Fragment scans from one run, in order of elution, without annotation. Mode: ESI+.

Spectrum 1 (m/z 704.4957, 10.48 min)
33-100%	226.9490 / 362.9248 / 430.9124
8-33%	99.0801 / 117.0892 / 158.9652 / 329.1910 / 365.1343 / 438.2862 / 447.2900 / 467.3115 / 498.9045 / 505.3298 / 566.8845 / 621.4101 / 677.4361 / 686.8032 / 699.1544

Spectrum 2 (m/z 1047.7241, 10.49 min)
33-100%	1047.7220
0-8%	216.9225 / 226.9492 / 362.9202 / 430.9148 / 702.8677 / 908.6906 / 1019.1575 / 1023.7270 / 1024.2188 / 1034.3167 / 1044.1406 / 1044.2170 / 1044.7290 / 1045.2251 / 1045.6746 / 1045.7485 / 1046.0532

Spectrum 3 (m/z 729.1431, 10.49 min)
33-100%	685.4371 / 706.1478 / 706.4822 / 706.8218
8-33%	226.9492 / 686.4328 / 705.4665 / 705.8035 / 707.1543 / 707.4846 / 725.4935 / 727.4679
0-8%	687.4286 / 706.0625 / 706.6235 / 707.0994 / 725.8060 / 726.1445

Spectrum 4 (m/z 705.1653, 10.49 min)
33-100%	226.9497 / 430.9090
8-33%	87.0421 / 158.9637 / 362.9249 / 363.9178 / 365.1359 / 409.7673 / 438.2920 / 447.2913 / 498.8982 / 563.3707 / 619.4027 / 621.4054 / 679.4504 / 687.1396 / 703.4286

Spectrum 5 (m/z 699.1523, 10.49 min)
33-100%	226.9513 / 430.9123 / 696.1266 / 696.4668 / 696.8045
8-33%	158.9616 / 186.1243 / 233.1732 / 244.1633 / 247.8266 / 267.1743 / 362.9250 / 438.2893 / 447.2986 / 559.5161 / 679.4584 / 695.4755 / 697.1310

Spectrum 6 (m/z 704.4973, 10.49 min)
33-100%	226.9492 / 430.9121
8-33%	90.9753 / 158.9628 / 271.1505 / 362.9254 / 365.1371 / 380.2532 / 429.2824 / 438.2871 / 447.2876 / 495.3206 / 498.9012 / 503.3104 / 505.3359 / 566.8827 / 621.4233 / 679.4564

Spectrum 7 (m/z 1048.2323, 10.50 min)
33-100%	1048.2303
8-33%	1046.7063
0-8%	158.9694 / 226.9528 / 362.9214 / 430.9120 / 737.5009 / 803.2491 / 1018.7147 / 1023.6889 / 1024.2069 / 1024.7115 / 1045.0189 / 1045.2457 / 1045.7527 / 1046.2692 / 1046.4285 / 1046.5751

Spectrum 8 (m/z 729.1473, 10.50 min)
33-100%	706.1505 / 706.4836 / 706.8199
8-33%	685.4341 / 686.4400 / 705.4728 / 705.8045 / 707.1517 / 707.4901 / 727.4743
0-8%	226.9529 / 430.9207 / 687.4622 / 706.8911 / 725.1544 / 725.4897 / 725.8298 / 726.1614

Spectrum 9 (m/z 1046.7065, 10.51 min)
33-100%	1046.7064
8-33%	226.9514 / 362.9217 / 430.9070 / 1024.7018
0-8%	87.0406 / 117.0907 / 158.9635 / 227.9576 / 298.9778 / 363.9176 / 634.8679 / 770.8474 / 838.8527 / 911.6410 / 1023.6927 / 1024.2150 / 1044.7433

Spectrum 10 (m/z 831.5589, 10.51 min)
33-100%	226.9492 / 763.5679 / 764.5762
8-33%	158.9623 / 216.9229 / 218.9162 / 252.8774 / 362.9195 / 515.8868 / 559.5200 / 706.8051 / 812.5415 / 813.9041 / 824.2115 / 827.7087 / 828.5576 / 828.8779 / 831.5602

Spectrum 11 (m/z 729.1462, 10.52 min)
33-100%	706.1497 / 706.4846 / 706.8185 / 707.1537
8-33%	685.4352 / 686.4404 / 705.8084 / 707.4912 / 727.4708
0-8%	226.9516 / 687.4341 / 705.0097 / 705.4637 / 707.8314 / 725.1463 / 725.4849 / 725.8265 / 726.6028

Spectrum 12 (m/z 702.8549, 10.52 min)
33-100%	226.9516 / 430.9153
8-33%	117.0914 / 158.9621 / 325.2206 / 331.2092 / 362.9279 / 389.2516 / 409.2667 / 438.7890 / 447.2940 / 467.3153 / 467.8116 / 525.3492 / 563.3766 / 566.8835 / 621.4089 / 699.4515

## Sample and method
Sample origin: Homo sapiens
Instrument: maXis
Preparation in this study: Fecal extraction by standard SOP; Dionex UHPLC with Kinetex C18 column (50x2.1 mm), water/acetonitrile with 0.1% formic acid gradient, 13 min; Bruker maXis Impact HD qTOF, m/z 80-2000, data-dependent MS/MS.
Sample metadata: material: feces
Project: Danone fermentation study
MassIVE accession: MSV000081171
